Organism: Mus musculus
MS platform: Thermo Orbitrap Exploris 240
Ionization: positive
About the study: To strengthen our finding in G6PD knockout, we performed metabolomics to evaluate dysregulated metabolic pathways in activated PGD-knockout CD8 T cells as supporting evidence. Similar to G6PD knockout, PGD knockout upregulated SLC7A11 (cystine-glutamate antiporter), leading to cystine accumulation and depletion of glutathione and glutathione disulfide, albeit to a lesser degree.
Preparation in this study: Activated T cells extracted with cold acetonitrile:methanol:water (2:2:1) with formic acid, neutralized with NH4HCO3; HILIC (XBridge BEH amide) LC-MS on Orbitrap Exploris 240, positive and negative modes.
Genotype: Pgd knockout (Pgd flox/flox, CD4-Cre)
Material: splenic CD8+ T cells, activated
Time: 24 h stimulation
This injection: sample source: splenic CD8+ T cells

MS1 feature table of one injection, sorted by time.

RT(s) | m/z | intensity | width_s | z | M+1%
573 | 164.007 | 6.3e4 | 46 | - | -
573 | 265.999 | 5.4e4 | 29 | - | -
575 | 202.078 | 5.5e5 | 6 | - | -
575 | 194.022 | 3.6e5 | 10 | - | -
575 | 172.040 | 1.8e5 | 27 | - | -
575 | 128.953 | 6.1e4 | 22 | - | -
575 | 160.097 | 5.3e4 | 20 | - | -
575 | 323.065 | 5.1e4 | 26 | - | -
575 | 234.014 | 3.7e4 | 14 | - | -
575 | 130.086 | 3.4e4 | 46 | - | -
576 | 270.993 | 4.4e4 | 36 | - | -
576 | 148.042 | 4.0e4 | 13 | - | -
577 | 345.046 | 8.1e4 | 22 | - | -
582 | 195.995 | 4.7e4 | 22 | - | -
582 | 156.042 | 3.7e4 | 12 | - | -
584 | 140.068 | 2.3e5 | 24 | - | -
585 | 176.134 | 4.9e4 | 21 | - | -
586 | 176.134 | 5.0e4 | 12 | - | -
587 | 152.032 | 3.0e5 | 5 | - | -
587 | 627.087 | 8.3e4 | 23 | - | -
587 | 341.012 | 8.0e4 | 34 | - | -
587 | 251.196 | 7.7e4 | 18 | 1 | 15
588 | 174.014 | 4.8e5 | 12 | - | -
588 | 325.038 | 3.1e5 | 33 | - | -
589 | 139.123 | 1.1e5 | 6 | - | -
589 | 476.062 | 7.7e4 | 28 | 1 | 17
591 | 605.105 | 4.2e4 | 19 | 1 | 27
591 | 605.092 | 3.5e4 | 23 | 1 | 36
591 | 643.061 | 3.5e4 | 20 | - | -
591 | 470.055 | 3.4e4 | 19 | 1 | 23
592 | 454.080 | 2.1e5 | 22 | 1 | 15
592 | 583.123 | 5.9e4 | 18 | 1 | 25
592 | 233.078 | 4.0e4 | 67 | - | -
593 | 174.014 | 4.9e5 | 16 | - | -
593 | 152.032 | 4.8e5 | 6 | - | -
593 | 217.105 | 4.5e5 | 87 | - | -
593 | 319.030 | 7.5e4 | 22 | - | -
593 | 189.987 | 7.4e4 | 30 | - | -
594 | 176.144 | 6.6e4 | 16 | - | -
594 | 176.135 | 6.3e4 | 15 | - | -
595 | 144.102 | 2.4e5 | 23 | - | -
595 | 307.026 | 5.4e4 | 31 | - | -
595 | 202.155 | 4.9e4 | 21 | - | -
595 | 175.001 | 4.9e4 | 31 | - | -
596 | 178.086 | 1.9e5 | 22 | 1 | 8
596 | 163.968 | 1.9e5 | 52 | - | -
596 | 200.996 | 9.8e4 | 59 | - | -
596 | 432.099 | 6.9e4 | 17 | 1 | 19
596 | 256.939 | 3.4e4 | 40 | - | -
596 | 218.108 | 3.3e4 | 48 | - | -
597 | 165.051 | 1.7e5 | 33 | - | -
597 | 157.974 | 1.1e5 | 42 | - | -
597 | 165.965 | 9.4e4 | 42 | 1 | 10
597 | 120.090 | 8.2e4 | 25 | - | -
597 | 277.104 | 7.3e4 | 68 | - | -
597 | 177.136 | 6.9e4 | 20 | - | -
597 | 298.205 | 6.5e4 | 92 | - | -
597 | 332.095 | 4.7e4 | 13 | - | -
597 | 583.110 | 4.0e4 | 21 | 1 | 33
597 | 235.165 | 3.9e4 | 19 | - | -
597 | 385.254 | 3.4e4 | 76 | - | -
597 | 227.659 | 3.4e4 | 18 | - | -
598 | 152.032 | 6.4e5 | 5 | - | -
598 | 202.078 | 5.5e5 | 28 | - | -
598 | 196.918 | 7.6e4 | 51 | - | -
598 | 237.944 | 6.0e4 | 55 | - | -
598 | 142.035 | 4.9e4 | 18 | - | -
598 | 321.131 | 3.9e4 | 64 | - | -
599 | 140.002 | 4.8e5 | 29 | - | -
599 | 182.084 | 6.0e4 | 4 | - | -
599 | 477.102 | 4.9e4 | 21 | - | -
599 | 253.067 | 3.8e4 | 16 | - | -
600 | 797.244 | 5.0e5 | 11 | 1 | 31
600 | 176.144 | 5.8e4 | 10 | - | -
600 | 164.070 | 5.6e4 | 22 | - | -
600 | 792.289 | 3.4e4 | 8 | 1 | 36
600 | 539.146 | 3.3e4 | 9 | 1 | 27
600 | 355.087 | 3.2e4 | 10 | - | -
602 | 259.092 | 3.4e5 | 8 | 1 | 9
602 | 813.218 | 2.0e5 | 13 | 1 | 33
602 | 168.006 | 1.5e5 | 19 | - | -
602 | 461.125 | 7.5e4 | 18 | 1 | 22
603 | 136.076 | 3.4e5 | 10 | - | -
603 | 391.101 | 5.7e4 | 21 | - | -
603 | 291.640 | 3.5e4 | 43 | - | -
604 | 130.050 | 6.1e5 | 10 | 1 | 2
604 | 228.018 | 5.0e4 | 18 | - | -
605 | 204.063 | 1.1e5 | 18 | - | -
605 | 241.989 | 3.8e4 | 15 | - | -
607 | 413.083 | 5.1e4 | 22 | - | -
610 | 126.022 | 3.3e5 | 4 | - | -
610 | 528.123 | 3.9e4 | 22 | - | -
611 | 202.078 | 5.2e5 | 7 | - | -
611 | 136.076 | 3.7e5 | 7 | - | -
611 | 199.001 | 3.1e5 | 55 | - | -
611 | 354.077 | 1.8e5 | 10 | - | -
611 | 147.044 | 3.9e4 | 23 | - | -
613 | 148.004 | 2.6e5 | 6 | - | -
613 | 169.986 | 2.1e5 | 6 | - | -
613 | 245.124 | 1.7e5 | 9 | 1 | 5
